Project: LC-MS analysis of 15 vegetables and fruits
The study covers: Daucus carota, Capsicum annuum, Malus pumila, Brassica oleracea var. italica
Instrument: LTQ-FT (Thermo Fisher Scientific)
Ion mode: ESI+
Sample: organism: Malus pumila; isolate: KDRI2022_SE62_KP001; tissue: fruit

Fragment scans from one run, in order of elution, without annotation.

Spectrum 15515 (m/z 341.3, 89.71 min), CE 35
121.1,2.4 135.1,2.4 143.0,2.1 173.1,3.7 187.1,2.3 247.2,3.6 305.2,3.7 323.3,100.0

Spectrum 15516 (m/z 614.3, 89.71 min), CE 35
208.8,36.5 261.8,44.9 264.9,36.4 305.4,57.7 306.3,55.5 307.5,54.2 345.1,43.3 347.3,35.4 352.1,61.8 358.0,43.0 375.0,37.3 392.4,38.9 442.5,51.5 468.3,40.3 498.5,75.1 516.6,40.8 572.1,100.0 576.5,49.5 579.3,64.9 596.1,95.2 596.8,95.0 597.4,92.8

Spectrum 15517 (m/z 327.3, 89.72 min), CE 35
97.0,2.7 110.9,2.8 128.9,3.5 130.0,2.3 144.1,2.1 154.9,2.5 156.0,2.3 157.1,2.1 213.1,2.1 214.1,8.6 227.2,3.7 228.2,6.1 249.3,3.1 250.2,8.2 268.2,2.2 282.1,7.3 292.3,4.1 297.2,3.6 309.5,11.2 310.2,100.0

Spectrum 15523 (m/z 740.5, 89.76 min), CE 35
599.5,100.0

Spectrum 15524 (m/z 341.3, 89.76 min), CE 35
135.1,2.5 173.0,2.2 247.3,2.4 305.3,3.6 323.3,100.0

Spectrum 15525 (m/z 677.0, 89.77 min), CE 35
279.1,28.1 321.2,25.3 323.4,34.5 415.2,48.1 422.5,23.5 487.9,51.1 505.4,44.0 557.5,40.0 562.9,41.6 564.0,41.3 568.5,45.3 589.6,49.0 600.5,30.6 603.3,69.3 615.6,26.9 623.3,25.7 631.4,34.3 640.7,66.1 641.6,31.9 645.3,34.7 658.5,100.0 659.4,73.2

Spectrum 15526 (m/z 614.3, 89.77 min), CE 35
312.3,16.2 352.5,13.1 370.1,15.1 411.6,13.7 413.1,14.6 415.6,15.2 432.1,15.9 449.9,20.3 453.8,18.2 455.2,16.7 456.1,18.6 485.5,19.7 528.8,14.8 559.1,18.2 564.5,15.6 567.6,14.7 568.5,17.3 572.2,25.3 573.3,22.9 595.5,70.8 596.4,100.0 597.4,49.8

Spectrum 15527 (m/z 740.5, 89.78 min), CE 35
599.5,100.0 600.5,57.4 722.8,3.0 723.6,2.4

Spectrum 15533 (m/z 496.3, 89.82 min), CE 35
184.0,36.6 478.4,100.0

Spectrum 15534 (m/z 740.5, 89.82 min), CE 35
599.6,100.0

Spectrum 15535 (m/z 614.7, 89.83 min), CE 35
269.0,32.4 307.3,32.9 357.3,28.7 362.9,34.3 372.4,40.3 415.4,28.0 438.3,40.7 440.6,28.5 451.4,29.0 455.1,27.1 554.1,48.0 554.8,91.1 561.3,29.9 568.2,100.0 570.7,31.0 572.0,62.0 578.5,49.2 579.4,63.9 582.6,56.6 595.8,63.8 596.5,62.2 597.4,49.3

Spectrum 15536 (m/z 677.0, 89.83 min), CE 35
253.0,32.4 325.1,26.7 365.4,33.6 426.8,26.3 431.3,32.5 516.6,31.7 529.3,40.1 561.4,46.4 567.3,32.8 589.4,70.4 603.3,66.0 612.7,23.0 616.2,32.3 617.6,43.8 623.3,26.6 630.2,83.9 630.8,29.1 640.3,54.8 641.1,40.7 645.2,30.0 658.5,100.0 659.6,81.8

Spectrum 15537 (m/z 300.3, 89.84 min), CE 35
258.9,2.1 282.2,100.0 283.1,6.0

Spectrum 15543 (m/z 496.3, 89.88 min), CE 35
184.1,36.9 478.4,100.0

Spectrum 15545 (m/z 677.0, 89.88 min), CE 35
195.1,39.8 198.1,37.5 377.4,45.0 387.4,84.1 473.4,47.9 485.3,76.9 507.6,47.2 515.4,46.2 581.4,44.1 603.2,45.6 604.9,59.9 617.7,39.9 619.2,38.4 619.9,45.2 622.8,38.1 630.7,54.5 640.2,100.0 641.4,77.4 642.2,57.5 658.4,80.8 659.1,37.5 659.9,79.1

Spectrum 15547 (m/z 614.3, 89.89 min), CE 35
232.9,47.5 291.4,30.5 293.1,36.5 307.3,85.4 352.4,69.8 370.3,33.4 397.1,36.3 421.7,56.6 431.3,60.4 436.2,36.4 465.8,31.3 523.2,49.4 547.3,34.0 554.6,32.3 555.4,49.8 568.2,45.7 572.5,71.1 578.7,47.4 583.7,30.2 595.8,73.4 596.6,41.1 597.6,100.0

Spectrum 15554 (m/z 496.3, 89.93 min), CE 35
184.0,32.4 478.4,100.0

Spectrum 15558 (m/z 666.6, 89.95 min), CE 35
270.3,15.7 307.0,19.5 388.4,33.7 410.3,18.8 440.8,20.5 446.9,18.4 452.5,26.0 477.5,24.3 478.3,21.1 494.7,23.5 509.6,33.4 523.5,20.3 536.2,24.8 563.2,33.5 579.9,24.2 590.6,25.9 595.2,17.3 606.5,37.5 617.3,26.9 639.6,18.3 648.2,100.0 649.2,91.9

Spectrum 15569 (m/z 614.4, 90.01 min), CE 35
277.0,31.5 307.4,22.5 309.5,34.4 312.4,29.2 321.1,25.0 326.5,23.3 353.3,29.5 435.1,26.6 456.2,33.0 482.3,22.5 495.4,26.9 500.3,23.8 554.9,34.4 567.7,28.3 568.6,25.2 572.2,63.2 579.4,55.2 580.3,27.2 583.3,26.0 595.7,78.0 596.8,100.0 597.6,36.5

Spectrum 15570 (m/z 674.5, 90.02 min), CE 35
233.1,21.7 293.4,18.1 353.1,17.2 371.5,32.2 410.7,21.7 457.4,17.7 503.5,24.5 516.3,17.1 521.5,43.3 533.6,23.2 547.6,19.1 550.3,18.5 559.4,30.2 585.5,18.8 586.3,21.9 603.4,32.5 628.0,53.3 629.1,37.8 630.1,17.2 655.8,69.2 656.7,100.0 657.5,26.0

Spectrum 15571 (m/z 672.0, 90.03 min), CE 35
235.1,9.2 265.1,16.6 335.3,13.2 373.1,8.7 399.6,8.7 423.4,10.3 458.5,9.3 498.9,7.8 541.6,8.3 551.0,11.6 567.3,10.2 583.3,14.9 597.1,8.1 608.1,12.2 613.1,7.5 620.4,9.2 625.4,16.5 637.2,9.5 639.4,7.6 648.9,10.8 653.4,100.0 654.7,25.1

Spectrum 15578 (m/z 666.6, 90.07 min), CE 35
303.9,32.4 341.1,34.3 398.2,24.7 402.2,35.0 416.8,56.4 433.3,27.2 444.2,35.6 448.5,31.7 502.9,43.8 527.5,31.7 533.6,36.5 536.2,24.5 578.6,32.5 581.1,35.4 591.2,33.3 610.8,40.9 617.3,26.6 628.0,25.5 629.9,26.2 648.5,100.0 649.6,45.2 657.2,28.0

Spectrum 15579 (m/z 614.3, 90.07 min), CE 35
278.5,33.4 302.1,18.4 303.3,14.2 306.6,25.5 337.7,22.8 353.2,16.8 454.4,24.2 465.4,30.7 484.3,18.8 528.3,28.1 534.7,17.0 555.7,20.4 563.2,26.8 567.9,19.3 570.3,45.6 572.8,34.1 578.5,18.7 579.4,18.3 592.7,28.6 595.4,73.6 596.6,100.0 597.4,26.4

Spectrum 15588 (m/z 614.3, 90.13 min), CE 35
189.9,18.5 227.2,18.4 297.1,17.4 305.4,15.4 333.6,14.3 347.5,14.2 375.3,15.6 381.5,19.7 395.4,15.7 425.5,13.3 511.3,13.1 555.4,41.2 556.5,20.4 567.7,22.6 568.5,13.2 570.3,32.3 572.3,15.5 573.1,13.2 578.9,18.3 595.6,100.0 596.5,62.8 597.5,28.1

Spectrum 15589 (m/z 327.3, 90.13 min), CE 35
129.0,2.9 129.9,2.9 142.9,2.5 144.0,2.5 155.0,2.0 212.2,2.1 213.1,2.9 214.2,5.5 228.2,6.7 249.0,3.2 250.3,7.3 282.3,6.4 292.2,5.5 309.4,10.6 310.3,100.0

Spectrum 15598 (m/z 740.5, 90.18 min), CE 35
599.5,100.0

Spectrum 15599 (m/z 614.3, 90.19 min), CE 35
262.3,21.3 296.1,20.1 308.5,35.9 313.2,18.4 348.9,19.7 352.1,81.0 355.6,18.7 365.2,24.1 383.2,49.5 398.1,26.7 442.6,39.5 516.2,20.4 533.0,32.7 546.8,23.6 555.4,20.2 568.3,28.8 572.4,100.0 573.4,58.3 579.2,91.8 595.7,30.1 596.5,59.1 597.5,29.2

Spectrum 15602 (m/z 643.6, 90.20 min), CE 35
297.3,19.4 335.4,41.6 356.5,13.6 361.2,14.6 367.1,15.8 381.1,13.6 383.4,12.0 421.6,17.6 449.2,23.5 455.3,19.1 459.1,12.1 460.2,17.7 471.0,17.8 513.4,26.6 551.1,12.0 597.5,30.2 602.1,28.9 607.5,22.8 625.2,100.0 626.2,20.7 626.9,14.1 634.1,15.2

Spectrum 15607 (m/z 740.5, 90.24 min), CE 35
599.5,100.0 722.6,2.5

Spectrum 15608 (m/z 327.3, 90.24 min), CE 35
111.0,2.4 129.0,3.0 129.9,2.1 142.9,2.2 144.1,2.6 155.0,3.3 156.1,2.1 214.0,5.8 228.1,3.9 249.3,2.8 250.1,6.6 268.2,3.7 282.2,7.8 292.2,6.5 297.1,3.5 309.2,3.1 310.2,100.0
